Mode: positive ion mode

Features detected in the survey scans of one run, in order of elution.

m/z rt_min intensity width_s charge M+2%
155.006 3.38 3.2e1 6 - -
110.022 3.38 1.4e1 4 - -
100.510 3.39 8.1e0 7 - -
259.111 3.41 1.0e1 5 - -
147.974 3.42 5.1e0 3 - -
130.970 3.43 3.3e1 24 - -
128.956 3.43 2.9e1 13 - -
107.069 3.44 6.1e0 4 - -
147.048 3.46 7.7e0 3 - -
142.968 3.47 1.1e1 4 - -
693.075 3.48 2.3e1 4 - -
115.970 3.48 1.0e1 5 - -
145.931 3.49 9.1e0 5 - -
114.972 3.50 7.7e0 3 - -
114.079 3.51 9.1e0 6 - -
111.022 3.52 2.6e1 5 - -
102.010 3.53 6.1e0 4 - -
143.039 3.53 5.1e0 5 - -
186.964 3.55 2.0e1 8 - -
201.013 3.55 1.2e1 8 - -
439.201 3.56 9.1e0 3 - -
111.023 3.57 2.4e1 3 - -
436.172 3.59 2.2e1 4 - -
114.073 3.59 8.4e0 2 - -
102.090 3.60 1.9e1 6 - -
683.063 3.60 8.1e0 3 - -
436.179 3.64 3.1e1 6 - -
110.020 3.65 9.1e0 3 - -
467.123 3.66 3.1e1 3 - -
449.115 3.66 2.1e1 5 - -
468.046 3.66 1.1e1 4 - -
111.973 3.66 6.5e0 4 - -
303.892 3.66 6.1e0 4 - -
293.119 3.67 1.2e1 2 - -
111.522 3.69 6.1e0 7 - -
186.959 3.70 2.2e1 5 - -
401.165 3.70 4.6e1 3 - -
155.004 3.70 2.8e1 6 - -
128.955 3.72 2.5e1 5 - -
158.006 3.72 1.6e1 13 - -
